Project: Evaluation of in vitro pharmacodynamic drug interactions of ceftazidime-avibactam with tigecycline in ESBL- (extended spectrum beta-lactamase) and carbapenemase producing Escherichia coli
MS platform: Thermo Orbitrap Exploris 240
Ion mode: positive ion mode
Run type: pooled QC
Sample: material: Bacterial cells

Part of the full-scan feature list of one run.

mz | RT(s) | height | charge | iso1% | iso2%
118.0861 | 2 | 2.5e6 | - | - | -
86.0963 | 3 | 4.1e6 | - | - | -
131.1177 | 5 | 9.2e5 | - | - | -
132.1017 | 13 | 6.0e6 | - | - | -
86.0963 | 13 | 4.1e6 | - | - | -
72.0806 | 13 | 2.1e6 | - | - | -
90.0548 | 13 | 1.7e6 | - | - | -
120.0654 | 13 | 9.6e5 | - | - | -
150.0581 | 14 | 2.5e6 | - | - | -
130.0497 | 15 | 1.1e6 | - | - | -
120.0653 | 15 | 9.6e5 | - | - | -
131.1177 | 15 | 8.8e5 | - | - | -
131.1177 | 19 | 8.7e5 | - | - | -
132.1017 | 22 | 5.7e6 | - | - | -
86.0963 | 22 | 4.1e6 | - | - | -
70.0650 | 24 | 3.0e6 | - | - | -
86.0963 | 32 | 4.1e6 | - | - | -
90.0548 | 33 | 1.6e6 | - | - | -
131.1177 | 33 | 8.7e5 | 1 | 2 | -
132.1017 | 34 | 5.8e6 | - | - | -
118.0861 | 34 | 2.7e6 | - | - | -
86.0963 | 35 | 4.0e6 | - | - | -
104.0705 | 35 | 1.1e6 | - | - | -
60.0443 | 36 | 9.2e5 | - | - | -
76.0391 | 40 | 5.7e5 | - | - | -
649.1230 | 40 | 6.8e5 | 1 | 55 | 32
568.1909 | 41 | 1.4e6 | 1 | 43 | -
70.0217 | 41 | 6.1e5 | - | - | -
614.1421 | 41 | 6.0e5 | 1 | 38 | -
644.2069 | 41 | 6.0e5 | - | - | -
519.1383 | 42 | 5.6e6 | 1 | 40 | 25
297.0821 | 42 | 4.9e6 | 1 | 6 | 15
611.1676 | 42 | 3.7e6 | 1 | 44 | 41
463.1302 | 42 | 3.6e6 | 1 | 26 | 23
69.7998 | 42 | 3.3e6 | - | - | -
593.1571 | 42 | 3.0e6 | 1 | 38 | 28
224.0629 | 42 | 2.4e6 | - | - | -
356.0684 | 42 | 2.3e6 | 1 | 8 | 15
357.0664 | 42 | 1.9e6 | 1 | 18 | -
299.0614 | 42 | 1.7e6 | - | - | -
506.2955 | 42 | 1.6e6 | 1 | 32 | -
281.0508 | 42 | 1.5e6 | - | - | -
149.0447 | 42 | 1.5e6 | - | - | -
61.5755 | 42 | 1.2e6 | - | - | -
130.0497 | 42 | 1.1e6 | - | - | -
480.1568 | 42 | 1.0e6 | 1 | 26 | -
241.0740 | 42 | 9.0e5 | - | - | -
298.0812 | 42 | 8.0e5 | - | - | -
167.0552 | 42 | 7.8e5 | - | - | -
464.3576 | 42 | 7.6e5 | - | - | -
518.2952 | 42 | 7.6e5 | - | - | -
69.9109 | 42 | 7.1e5 | - | - | -
504.1071 | 42 | 6.8e5 | - | - | -
434.2745 | 42 | 6.8e5 | - | - | -
389.1115 | 42 | 6.5e5 | - | - | -
73.0456 | 42 | 6.4e5 | - | - | -
420.3315 | 42 | 6.3e5 | - | - | -
508.3839 | 42 | 6.1e5 | 1 | 35 | -
375.0947 | 42 | 5.9e5 | - | - | -
468.3891 | 43 | 3.7e6 | 1 | 29 | -
512.4152 | 43 | 3.4e6 | 1 | 32 | -
424.3630 | 43 | 3.1e6 | 1 | 26 | -
406.2433 | 43 | 3.0e6 | - | - | -
556.4414 | 43 | 2.8e6 | 1 | 38 | -
485.2893 | 43 | 2.7e6 | 1 | 33 | 22
600.4674 | 43 | 2.6e6 | 1 | 41 | -
644.4934 | 43 | 2.0e6 | - | - | -
540.4463 | 43 | 1.7e6 | 1 | 31 | -
502.3158 | 43 | 1.7e6 | 1 | 31 | -
526.4308 | 43 | 1.6e6 | 1 | 31 | -
380.3368 | 43 | 1.6e6 | 1 | 26 | -
496.4203 | 43 | 1.5e6 | - | - | -
452.3944 | 43 | 1.5e6 | 1 | 28 | -
570.4570 | 43 | 1.4e6 | 1 | 37 | -
482.4047 | 43 | 1.4e6 | 1 | 21 | -
363.3103 | 43 | 1.4e6 | 1 | 17 | -
248.0587 | 43 | 1.3e6 | - | - | -
418.2433 | 43 | 1.3e6 | - | - | -
438.3785 | 43 | 1.3e6 | 1 | 28 | -
584.4724 | 43 | 1.2e6 | 1 | 39 | -
688.5196 | 43 | 1.2e6 | 1 | 51 | -
357.1906 | 43 | 9.2e5 | - | - | -
408.3680 | 43 | 8.2e5 | 1 | 24 | -
241.1432 | 43 | 7.5e5 | - | - | -
399.2504 | 43 | 7.3e5 | - | - | -
672.5251 | 43 | 7.2e5 | - | - | -
404.2277 | 43 | 7.1e5 | - | - | -
394.3524 | 43 | 7.1e5 | - | - | -
688.1604 | 43 | 6.6e5 | 1 | 57 | 36
407.3366 | 43 | 6.0e5 | - | - | -
484.3839 | 43 | 6.0e5 | - | - | -
658.4730 | 43 | 6.0e5 | 1 | 57 | -
614.4468 | 43 | 5.9e5 | - | - | -
369.1906 | 43 | 5.9e5 | - | - | -
391.3416 | 43 | 5.7e5 | - | - | -
492.2799 | 43 | 5.5e5 | - | - | -
396.3317 | 43 | 5.2e5 | - | - | -
680.4791 | 44 | 4.9e6 | 1 | 42 | 10
667.1755 | 44 | 1.3e6 | 1 | 55 | 39
614.4829 | 44 | 1.1e6 | - | - | -
